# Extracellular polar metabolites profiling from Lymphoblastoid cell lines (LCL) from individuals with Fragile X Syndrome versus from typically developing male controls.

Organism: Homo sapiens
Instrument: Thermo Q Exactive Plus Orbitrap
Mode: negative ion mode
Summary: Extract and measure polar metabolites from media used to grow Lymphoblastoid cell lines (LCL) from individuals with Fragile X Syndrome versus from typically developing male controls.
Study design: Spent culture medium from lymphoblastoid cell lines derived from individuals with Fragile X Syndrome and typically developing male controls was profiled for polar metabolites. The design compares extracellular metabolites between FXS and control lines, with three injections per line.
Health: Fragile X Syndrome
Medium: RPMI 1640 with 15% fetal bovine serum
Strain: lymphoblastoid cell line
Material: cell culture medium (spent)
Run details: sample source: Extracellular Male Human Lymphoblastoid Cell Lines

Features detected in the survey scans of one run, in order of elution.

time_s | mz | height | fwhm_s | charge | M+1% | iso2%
344 | 241.084 | 1.9e5 | 3 | - | - | -
344 | 255.100 | 1.8e5 | 13 | - | - | -
344 | 252.100 | 1.7e5 | 4 | - | - | -
344 | 88.039 | 1.7e5 | 8 | - | - | -
344 | 339.123 | 1.5e5 | 16 | - | - | -
344 | 264.100 | 1.3e5 | 13 | - | - | -
344 | 182.046 | 1.3e5 | 11 | - | - | -
344 | 230.068 | 1.1e5 | 8 | - | - | -
344 | 294.111 | 1.0e5 | 4 | - | - | -
344 | 258.111 | 9.6e4 | 4 | - | - | -
344 | 242.068 | 9.0e4 | 4 | - | - | -
344 | 239.068 | 8.9e4 | 4 | - | - | -
344 | 411.127 | 8.9e4 | 11 | - | - | -
344 | 244.084 | 8.7e4 | 16 | - | - | -
344 | 258.100 | 8.5e4 | 4 | - | - | -
344 | 229.092 | 8.2e4 | 4 | - | - | -
344 | 290.116 | 7.8e4 | 4 | - | - | -
344 | 271.131 | 7.7e4 | 4 | - | - | -
344 | 256.095 | 6.9e4 | 4 | - | - | -
344 | 267.111 | 6.2e4 | 3 | - | - | -
344 | 267.074 | 2.0e5 | 16 | 1 | 9 | -
345 | 87.044 | 1.7e5 | 30 | - | - | -
345 | 129.091 | 1.7e5 | 105 | - | - | -
345 | 82.953 | 1.7e5 | 10 | - | - | -
345 | 89.032 | 1.7e5 | 13 | - | - | -
345 | 131.083 | 1.1e5 | 11 | - | - | -
345 | 241.072 | 9.3e4 | 4 | - | - | -
345 | 339.096 | 6.4e4 | 4 | - | - | -
345 | 247.083 | 6.3e4 | 4 | - | - | -
347 | 89.019 | 4.2e5 | 4 | - | - | -
347 | 184.062 | 3.8e5 | 11 | - | - | -
347 | 108.055 | 2.7e5 | 14 | - | - | -
347 | 212.094 | 2.3e5 | 8 | - | - | -
347 | 164.082 | 1.9e5 | 11 | - | - | -
347 | 99.924 | 1.6e5 | 8 | - | - | -
347 | 466.074 | 1.0e5 | 20 | - | - | -
347 | 234.099 | 7.8e4 | 4 | - | - | -
347 | 279.100 | 6.2e4 | 4 | - | - | -
347 | 362.121 | 6.1e4 | 4 | - | - | -
347 | 368.975 | 6.1e4 | 7 | - | - | -
347 | 310.141 | 5.6e4 | 4 | - | - | -
348 | 216.089 | 4.1e5 | 23 | - | - | -
348 | 202.073 | 3.9e5 | 24 | - | - | -
348 | 214.073 | 3.8e5 | 10 | - | - | -
348 | 116.024 | 3.7e5 | 24 | - | - | -
348 | 133.039 | 3.7e5 | 10 | - | - | -
348 | 187.062 | 3.6e5 | 30 | - | - | -
348 | 201.078 | 3.5e5 | 8 | - | - | -
348 | 158.046 | 3.4e5 | 8 | - | - | -
348 | 155.035 | 3.2e5 | 4 | - | - | -
348 | 119.060 | 3.0e5 | 11 | - | - | -
348 | 117.019 | 3.0e5 | 6 | - | - | -
348 | 237.089 | 2.9e5 | 3 | - | - | -
348 | 190.073 | 2.9e5 | 17 | - | - | -
348 | 161.082 | 2.8e5 | 8 | - | - | -
348 | 165.076 | 2.5e5 | 13 | - | - | -
348 | 191.057 | 2.5e5 | 7 | - | - | -
348 | 174.066 | 2.4e5 | 4 | - | - | -
348 | 239.105 | 2.3e5 | 8 | - | - | -
348 | 169.051 | 2.3e5 | 8 | - | - | -
348 | 162.078 | 2.2e5 | 13 | - | - | -
348 | 230.104 | 2.1e5 | 4 | - | - | -
348 | 200.057 | 2.1e5 | 7 | - | - | -
348 | 191.093 | 1.9e5 | 6 | - | - | -
348 | 185.046 | 1.8e5 | 4 | - | - | -
348 | 242.104 | 1.8e5 | 6 | - | - | -
348 | 203.057 | 1.7e5 | 4 | - | - | -
348 | 224.094 | 1.7e5 | 4 | - | - | -
348 | 158.071 | 1.5e5 | 6 | - | - | -
348 | 199.073 | 1.5e5 | 13 | - | - | -
348 | 227.105 | 1.4e5 | 3 | - | - | -
348 | 240.089 | 1.4e5 | 4 | - | - | -
348 | 229.084 | 1.4e5 | 4 | - | - | -
348 | 135.970 | 1.4e5 | 92 | - | - | -
348 | 226.073 | 1.3e5 | 4 | - | - | -
348 | 222.078 | 1.3e5 | 4 | - | - | -
348 | 218.104 | 1.1e5 | 10 | - | - | -
348 | 283.132 | 1.1e5 | 4 | - | - | -
348 | 226.084 | 1.1e5 | 4 | - | - | -
348 | 246.099 | 1.1e5 | 4 | - | - | -
348 | 193.072 | 1.1e5 | 7 | - | - | -
348 | 238.084 | 1.0e5 | 4 | - | - | -
348 | 231.088 | 9.1e4 | 4 | - | - | -
348 | 276.100 | 8.6e4 | 4 | - | - | -
348 | 220.083 | 8.6e4 | 7 | - | - | -
348 | 254.105 | 8.6e4 | 4 | - | - | -
348 | 241.121 | 7.5e4 | 4 | - | - | -
348 | 229.072 | 7.2e4 | 4 | - | - | -
348 | 256.096 | 6.9e4 | 4 | - | - | -
348 | 227.093 | 6.6e4 | 4 | - | - | -
348 | 335.137 | 6.6e4 | 4 | - | - | -
348 | 287.126 | 6.5e4 | 3 | - | - | -
348 | 233.154 | 6.3e4 | 4 | - | - | -
348 | 317.102 | 6.2e4 | 13 | - | - | -
348 | 274.095 | 6.1e4 | 4 | - | - | -
348 | 270.100 | 6.1e4 | 4 | - | - | -
348 | 223.083 | 6.1e4 | 4 | - | - | -
348 | 296.090 | 5.7e4 | 4 | - | - | -
348 | 307.143 | 5.6e4 | 4 | - | - | -
348 | 248.007 | 5.2e4 | 4 | - | - | -
